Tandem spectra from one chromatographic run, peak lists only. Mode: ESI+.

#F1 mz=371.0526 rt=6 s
59.0625/684, 116.9594/74, 116.9690/290, 128.9513/78, 129.0551/156, 148.8906/139, 195.0357/589, 232.9835/340, 251.0075/36, 268.2604/365, 268.9541/187, 293.0017/234, 328.8978/166, 329.0117/248, 329.9493/124, 353.0486/150, 371.0558/1000

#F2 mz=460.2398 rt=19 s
87.0398/49, 89.0542/38, 103.0331/443, 103.0696/39, 131.0639/49, 133.0780/68, 147.0558/142, 163.0848/45, 177.0993/31, 191.0799/155, 207.1109/66, 235.1026/241, 251.1337/32, 279.1288/84, 295.1594/31, 323.1496/96, 339.1801/68, 341.1584/33, 367.1737/74, 385.1824/35, 397.1855/467, 443.1852/1000

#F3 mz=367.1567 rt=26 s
104.9923/11, 112.8960/18, 120.9664/41, 186.9951/32, 202.9697/111, 268.8304/11, 269.0000/35, 284.9723/208, 367.1573/1000

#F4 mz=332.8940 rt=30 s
136.9410/1000, 160.9044/22, 176.8760/20, 182.0936/21, 234.9172/760, 272.9489/28, 332.8957/148

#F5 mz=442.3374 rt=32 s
57.0359/18, 59.0513/75, 117.0913/121, 175.1335/165, 233.1739/106, 277.0855/31, 291.2175/52, 349.2542/20, 361.2650/14, 407.2720/51, 425.1938/12, 425.3078/1000, 442.3360/671

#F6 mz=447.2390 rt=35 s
59.0626/285, 60.0647/75, 105.0691/19, 106.0748/14, 117.0716/9, 119.0931/8, 129.0524/6, 135.0814/11, 189.0728/10, 195.0331/31, 253.0831/13, 324.1134/7, 393.2770/11, 429.1779/12, 429.3100/18, 429.3432/8, 430.1921/64, 447.2390/1000

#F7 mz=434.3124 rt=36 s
59.0626/44, 69.0355/14, 107.0861/33, 108.0890/17, 119.0856/356, 120.0893/224, 121.0920/58, 129.0542/15, 130.0584/13, 135.0799/159, 136.0835/110, 137.0857/45, 147.0655/12, 148.0666/11, 281.1382/19, 282.1417/53, 283.1448/61, 297.1207/11, 399.2126/23, 416.2150/33, 417.2165/1000, 434.3101/331

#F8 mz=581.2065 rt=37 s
116.9680/106, 134.9780/31, 152.9886/20, 167.1550/34, 195.0346/1000, 295.1087/59, 437.1815/36, 463.2054/15, 477.1306/10, 539.3162/11, 581.2131/349

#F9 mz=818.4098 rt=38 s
105.0699/16, 119.0860/109, 135.0807/29, 267.1218/20, 281.1382/54, 295.1168/11, 387.1809/270, 397.2017/15, 404.2062/142, 415.2114/1000, 432.2380/476, 818.4099/196

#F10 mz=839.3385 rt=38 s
425.1361/280, 453.1673/1000, 839.3394/114

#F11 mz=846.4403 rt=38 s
119.0859/111, 135.0805/30, 281.1388/67, 295.1186/17, 397.2006/17, 415.2112/1000, 432.2379/438, 846.4412/177

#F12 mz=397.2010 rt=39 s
65.0399/19, 119.0852/1000, 133.0638/76, 133.0994/54, 145.0987/84, 149.0210/90, 151.0760/29, 157.1059/29, 163.1068/40, 199.1123/11, 216.9534/69, 256.9582/12, 263.1258/38, 274.9824/39, 277.0505/13, 277.1092/39, 292.2021/40, 376.2611/181, 380.2249/136

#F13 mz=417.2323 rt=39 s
91.0565/27, 92.0565/28, 107.0848/19, 108.0904/11, 115.0522/12, 117.0716/24, 119.0853/1000, 120.0439/11, 120.0889/670, 121.0916/167, 129.0567/21, 133.0650/12, 135.0786/48, 136.0843/33, 137.0861/14, 282.1348/15, 283.1488/15, 399.2079/17

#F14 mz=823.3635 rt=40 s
409.1613/266, 437.1908/1000, 453.1629/17, 823.3667/200

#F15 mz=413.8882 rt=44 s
83.0556/49, 100.1153/81, 107.0500/56, 121.1060/59, 133.0607/62, 134.0647/31, 149.0615/98, 149.0735/33, 163.1083/172, 219.1733/70, 232.9751/82, 261.1879/130, 267.1185/1000, 285.1340/545, 294.0094/323, 323.1950/145, 341.1916/894, 354.9433/190, 396.9256/161, 397.0684/214, 397.2597/656

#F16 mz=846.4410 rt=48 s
119.0857/96, 135.0798/26, 281.1382/51, 295.1174/12, 397.2002/12, 415.2110/1000, 432.2376/287, 846.4402/109

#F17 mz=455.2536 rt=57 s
59.0628/313, 119.0846/12, 232.9803/13, 239.1529/26, 252.2066/18, 335.1932/12, 374.3197/13, 384.2956/20, 395.2007/12, 402.3057/26, 420.3250/34, 437.3380/35, 437.3616/21, 438.2230/12, 438.3242/33, 453.6992/14, 455.2524/1000

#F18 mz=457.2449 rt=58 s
59.0630/233, 119.0850/26, 133.1016/33, 135.0798/15, 161.1315/101, 180.9774/15, 198.9892/14, 256.9631/17, 314.9825/27, 337.2012/41, 374.9355/17, 376.3350/23, 386.3156/24, 396.9890/40, 397.1220/33, 404.3219/25, 415.1212/14, 422.3334/49, 423.2379/29, 440.2676/34, 440.3510/29, 457.2475/1000

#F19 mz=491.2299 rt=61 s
59.0625/268, 159.1181/10, 195.0343/17, 203.1814/11, 303.2548/30, 310.8818/17, 317.1152/11, 329.2385/14, 379.1494/12, 387.2747/12, 403.3527/24, 403.3810/12, 431.2397/28, 431.2672/21, 437.3447/39, 449.1725/17, 455.3499/34, 473.3535/27, 473.3703/35, 474.2005/22, 474.2559/9, 491.2301/1000

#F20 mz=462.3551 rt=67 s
119.0931/87, 149.0942/94, 161.1343/102, 163.1470/51, 187.1453/55, 196.0421/84, 205.1555/57, 221.1622/179, 223.1659/449, 275.1962/100, 341.0063/74, 341.0246/148, 341.0441/111, 383.9681/118, 385.3231/79, 391.3052/79, 399.3212/60, 409.3185/486, 427.3048/207, 445.1315/169, 445.3280/423, 462.3549/1000

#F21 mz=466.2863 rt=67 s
100.0765/29, 254.2497/64, 272.2564/1000, 430.3360/89, 431.3344/43, 431.3608/17, 448.3497/113, 449.3398/65, 466.2907/167

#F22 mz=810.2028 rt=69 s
263.1303/54, 397.2008/132, 414.2242/34, 557.1620/27, 616.1718/1000, 810.1990/671

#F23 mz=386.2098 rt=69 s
57.0701/43, 59.0594/24, 131.0849/48, 159.0789/92, 187.1138/52, 215.1414/483, 265.1432/25, 313.1198/1000, 369.1789/302, 369.2057/66, 369.2645/29, 386.2090/314

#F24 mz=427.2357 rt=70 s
59.0624/356, 95.0895/7, 324.3266/26, 409.3156/60, 427.2379/1000

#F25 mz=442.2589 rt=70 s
69.0345/15, 83.0476/20, 85.0312/21, 107.0856/11, 111.0402/30, 119.0861/119, 129.0547/17, 133.0600/12, 135.0800/35, 145.0969/17, 157.0978/13, 207.1013/32, 217.1219/11, 263.1268/1000, 397.1984/905, 425.3470/35, 442.2527/257

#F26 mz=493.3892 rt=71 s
59.0616/78, 123.1165/113, 125.0668/28, 195.0346/338, 252.0445/81, 307.1089/357, 335.1335/186, 341.3017/141, 363.1692/267, 364.1783/340, 420.2329/261, 433.1254/53, 433.2708/265, 475.3717/472, 476.3001/1000, 493.3918/888

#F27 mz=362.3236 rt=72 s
67.0563/16, 81.0670/53, 95.0856/22, 109.0984/41, 111.1169/21, 132.0988/23, 135.1152/61, 151.1495/24, 168.1055/34, 217.1850/39, 235.2080/115, 241.9886/71, 242.9830/31, 256.2626/71, 259.9927/11, 260.9585/32, 300.2911/299, 302.1461/11, 327.2547/603, 345.2652/61, 362.3233/1000

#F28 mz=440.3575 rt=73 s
57.0728/30, 59.0631/45, 71.0885/17, 85.0985/12, 89.0623/83, 99.1197/13, 100.1170/59, 133.0843/101, 149.0237/32, 153.0930/16, 177.1162/87, 195.1200/14, 239.1468/40, 256.9636/10, 273.2470/65, 274.2781/43, 283.1738/274, 404.3297/26, 405.2966/13, 423.3292/1000

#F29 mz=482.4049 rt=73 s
89.0599/82, 133.0856/129, 177.1075/116, 184.0735/994, 223.1685/53, 227.0418/32, 229.1878/32, 279.2274/116, 283.1763/405, 299.2546/49, 317.2471/50, 401.3388/135, 411.3161/43, 411.3308/115, 429.3251/59, 429.3375/328, 447.3289/161, 447.3453/365, 464.3211/122, 465.3622/743, 480.8643/70, 482.4046/1000

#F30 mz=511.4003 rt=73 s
59.0605/191, 81.0691/182, 195.0374/261, 237.0810/384, 274.2778/354, 275.2772/705, 333.2443/171, 344.2301/116, 390.9662/493, 415.3496/127, 429.3291/129, 430.3694/194, 440.3713/261, 458.3664/1000, 475.3692/407, 476.3605/136, 476.3824/466, 476.3921/204, 493.3542/208, 493.3736/311, 493.3874/484, 511.4022/563

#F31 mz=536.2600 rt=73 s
105.0701/303, 129.0577/38, 133.0601/91, 163.1480/43, 205.1576/32, 256.9692/36, 279.1129/38, 279.1252/138, 279.1390/56, 281.0458/66, 340.2519/21, 340.2628/62, 393.0914/89, 399.1866/157, 405.3051/249, 465.3648/158, 483.3677/25, 500.3917/76, 501.3870/655, 519.2311/1000, 519.4075/88, 536.2592/234

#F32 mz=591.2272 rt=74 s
59.0623/40, 116.9675/77, 134.9770/22, 146.9802/15, 152.9890/26, 195.0348/1000, 397.3013/21, 408.2441/35, 531.2317/40, 531.3368/12, 531.3585/16, 532.2476/265, 533.4296/16, 555.3281/24, 591.2352/79

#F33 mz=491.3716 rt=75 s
59.0611/39, 97.0677/25, 131.0805/44, 184.0737/52, 195.0330/71, 253.2082/61, 297.2680/88, 337.2611/94, 341.2553/71, 363.2526/49, 387.2620/100, 455.3387/27, 473.3614/374, 491.3706/1000

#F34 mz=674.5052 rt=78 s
89.0579/12, 128.1061/10, 133.0853/42, 177.1180/17, 395.2758/25, 503.3038/144, 529.3467/39, 532.2585/30, 567.3237/20, 614.1722/64, 614.2054/32, 614.2709/64, 616.1683/147, 616.1946/32, 657.3185/33, 674.4984/1000

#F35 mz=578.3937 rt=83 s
104.1079/15, 184.0728/114, 502.3258/45, 520.3381/1000, 578.3906/102

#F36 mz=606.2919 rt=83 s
59.0638/12, 104.1075/64, 175.1475/6, 184.0735/28, 217.0162/13, 218.0257/13, 275.2414/15, 367.2026/27, 445.3286/14, 496.1878/15, 547.2179/141, 547.2382/69, 548.3353/45, 553.3893/16, 553.4391/5, 571.4358/16, 571.4543/5, 589.4495/36, 606.2902/1000

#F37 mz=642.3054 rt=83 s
104.1056/62, 162.9429/10, 296.0521/9, 343.1931/107, 459.2869/9, 463.1952/18, 467.1830/7, 479.1875/90, 495.1737/7, 521.3521/15, 523.2108/29, 524.2370/10, 526.2531/63, 526.2839/13, 542.3198/28, 544.3394/23, 582.2830/260, 598.2773/21, 601.1660/24, 625.2261/8, 625.2621/14, 642.3050/1000

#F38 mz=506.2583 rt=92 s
59.0633/34, 105.0701/243, 119.0501/73, 121.0680/15, 195.0330/11, 203.1089/39, 209.1288/20, 229.0822/27, 233.1149/13, 247.0988/26, 249.1129/218, 365.2685/83, 369.1646/151, 369.1931/16, 383.1493/68, 489.2265/1000, 506.2560/316

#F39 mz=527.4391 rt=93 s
59.0624/326, 89.0558/6, 104.1064/10, 133.0861/19, 184.0814/13, 195.0326/18, 283.1713/6, 313.2714/17, 327.2120/6, 328.2065/48, 467.1428/28, 468.2735/21, 474.3602/14, 510.4207/22, 527.4360/1000

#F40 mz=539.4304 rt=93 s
59.0680/48, 129.0518/44, 223.1657/51, 263.2359/82, 279.2277/42, 361.2745/61, 369.3232/53, 379.2887/143, 391.3572/160, 393.3763/86, 405.3651/42, 407.3177/69, 467.3756/89, 468.3912/89, 479.1505/80, 486.3936/51, 502.3143/72, 503.4054/453, 504.4056/273, 521.4205/1000, 522.4300/51, 539.4343/297

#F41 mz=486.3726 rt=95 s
159.1183/15, 245.2273/26, 263.2377/20, 265.2550/18, 273.2248/20, 291.2332/120, 293.2481/16, 309.2413/23, 315.1805/23, 331.3358/34, 349.3429/34, 367.3545/63, 387.3624/16, 391.3554/40, 397.3457/63, 405.3741/67, 409.3767/15, 415.3555/475, 433.3666/510, 441.3305/29, 451.3783/129, 469.3871/1000

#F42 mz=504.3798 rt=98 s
71.0868/15, 89.0626/42, 121.0611/103, 122.0610/20, 133.0862/83, 134.0919/10, 165.0905/46, 167.0916/23, 177.1096/54, 249.2100/85, 291.2233/31, 292.2381/77, 293.2354/61, 360.2170/128, 361.1981/102, 361.2244/102, 363.2884/439, 487.3509/897, 504.3810/1000

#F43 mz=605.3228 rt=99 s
59.0629/31, 184.0720/80, 217.0170/89, 306.2583/22, 411.0462/105, 496.3479/25, 508.3236/25, 529.3397/62, 546.3593/107, 547.3574/1000, 588.4192/114, 605.3226/494

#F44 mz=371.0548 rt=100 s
57.0738/107, 59.0639/339, 72.0941/51, 86.1087/56, 116.9684/387, 121.0666/122, 122.0734/215, 129.0598/92, 133.0870/70, 165.0921/228, 166.0929/351, 195.0365/749, 227.1235/256, 227.1378/224, 228.1269/122, 228.1389/298, 232.9912/123, 268.2614/364, 268.9563/133, 311.0099/36, 329.0029/73, 371.0545/1000

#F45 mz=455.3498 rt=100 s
59.0633/235, 195.0387/37, 261.1158/20, 283.2848/13, 313.2752/77, 314.2794/225, 391.3137/21, 397.3335/37, 413.1908/16, 419.3471/16, 437.2842/92, 455.3489/1000

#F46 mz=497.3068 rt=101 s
60.0829/15, 86.0979/49, 87.1012/14, 104.1081/247, 105.1110/74, 125.0000/69, 166.0630/21, 184.0739/1000, 185.0766/321, 258.1107/24, 259.1135/12, 313.2747/21, 314.2778/68, 420.2615/27, 479.3322/494, 495.7504/31

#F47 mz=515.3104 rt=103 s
86.0982/16, 104.1078/92, 162.9495/21, 184.0719/9, 192.9562/10, 240.1007/10, 295.1906/16, 313.2796/30, 316.9543/22, 359.1854/10, 419.1769/11, 419.2632/8, 431.1849/33, 449.1905/17, 475.1984/12, 478.2589/49, 478.3028/12, 478.3292/131, 485.7734/55, 496.3373/26, 513.6661/14, 515.3139/1000

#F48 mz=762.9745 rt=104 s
104.1071/53, 184.0710/7, 260.9244/6, 313.2731/30, 316.9506/12, 375.2490/8, 475.2184/6, 478.3324/70, 485.7832/6, 496.3346/28, 515.3095/118, 515.3351/6, 515.8158/27, 518.3237/9, 528.3243/6, 529.1713/6, 534.2957/18, 658.2958/10, 762.9776/1000

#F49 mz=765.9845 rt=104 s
104.1088/56, 459.2471/261, 518.3191/1000, 765.9936/117

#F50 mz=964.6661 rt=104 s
459.2500/99, 496.3368/103, 518.3215/1000, 964.6544/210

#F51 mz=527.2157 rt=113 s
59.0637/321, 89.0625/7, 104.1072/23, 133.0833/57, 133.0912/17, 184.0748/101, 288.2769/13, 327.1962/152, 328.2112/67, 385.1707/29, 468.2871/32, 510.3947/50, 527.2181/1000

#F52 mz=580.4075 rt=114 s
104.1082/27, 184.0735/134, 504.3442/67, 522.3535/1000, 580.4047/124

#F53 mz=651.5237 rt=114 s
59.0637/101, 195.0355/11, 217.0204/5, 325.2456/19, 349.1740/29, 349.1996/7, 349.2081/11, 457.3251/6, 457.3463/6, 544.3442/16, 548.2029/6, 593.4882/39, 615.4482/9, 631.4252/9, 649.4364/9, 651.5246/1000

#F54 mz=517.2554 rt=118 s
104.1090/48, 105.0706/160, 119.0875/412, 133.0669/27, 195.0389/33, 236.9754/55, 301.2086/82, 323.1820/43, 397.1773/24, 500.4006/80, 517.2598/1000

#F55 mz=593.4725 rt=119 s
147.1188/64, 159.1166/56, 195.0376/193, 279.2360/154, 280.2372/214, 389.3394/234, 391.3541/52, 403.3610/53, 431.3182/55, 461.3588/76, 462.3916/57, 463.3465/95, 475.3742/134, 485.2603/78, 533.3411/183, 533.3688/61, 540.4727/61, 557.4509/542, 558.4602/596, 575.4653/1000, 576.4687/201, 593.4650/933

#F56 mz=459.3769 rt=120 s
59.0628/351, 195.0370/67, 319.1881/107, 319.1951/146, 338.9612/155, 371.1774/93, 401.1864/108, 401.2165/120, 442.2682/51, 459.3752/1000

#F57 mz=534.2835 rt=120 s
105.0693/24, 105.0777/10, 119.0513/14, 119.0863/287, 133.0648/37, 135.0807/13, 146.9835/14, 235.1470/16, 249.1101/22, 263.1278/56, 293.1081/21, 307.1177/15, 383.1808/66, 397.1601/25, 397.1906/30, 411.1778/11, 474.2607/35, 475.2192/16, 475.2701/101, 517.2569/1000, 517.3961/12, 534.2873/268

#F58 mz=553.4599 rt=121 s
59.0622/296, 163.1475/15, 195.0305/34, 278.2155/10, 319.1919/11, 371.2174/23, 419.1762/12, 490.2955/13, 493.1513/54, 493.1638/67, 493.3519/27, 518.3818/119, 518.4129/14, 536.4065/56, 551.5005/57, 553.4525/1000

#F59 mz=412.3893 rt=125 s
58.9242/12, 59.0633/831, 100.1144/59, 217.0150/74, 218.0246/27, 232.9803/71, 293.0126/70, 310.0266/36, 352.0381/48, 412.3867/1000

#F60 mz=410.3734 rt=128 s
59.0629/595, 69.0702/7, 71.0871/8, 97.0720/8, 113.1332/19, 115.0742/8, 149.0233/166, 166.0914/11, 167.0333/23, 253.2226/13, 261.1504/31, 279.1704/7, 352.3215/38, 375.2666/12, 393.2176/19, 393.2351/19, 410.3745/1000

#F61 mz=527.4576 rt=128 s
59.0635/24, 89.0606/214, 90.0632/42, 133.0852/350, 134.0893/102, 159.0809/33, 177.1122/127, 178.1150/69, 195.1189/23, 221.1342/33, 223.0511/61, 224.0592/35, 239.1478/68, 283.1765/43, 326.1590/25, 327.2005/1000, 328.2050/916, 398.0724/30, 454.1270/185, 510.1857/549, 510.4075/382, 525.7537/26

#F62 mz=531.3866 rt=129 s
91.0579/26, 111.0455/7, 115.0539/9, 117.0709/13, 119.0859/697, 133.0650/102, 135.0786/20, 173.1084/12, 199.1102/8, 235.1440/39, 235.1581/11, 237.1658/30, 243.1013/24, 247.1263/8, 261.1154/15, 263.1253/61, 277.1079/15, 279.1211/16, 307.1201/63, 397.1967/104, 411.1789/95, 531.3836/1000

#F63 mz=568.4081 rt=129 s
59.0622/29, 104.1070/16, 184.0733/170, 374.3024/39, 492.3393/52, 508.7142/15, 509.1830/12, 510.3516/1000, 533.4561/14, 568.4141/72

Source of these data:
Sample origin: Homo sapiens
This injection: clinical group: healthy control; method: positive mode QTOF; material: fasted plasma
Project: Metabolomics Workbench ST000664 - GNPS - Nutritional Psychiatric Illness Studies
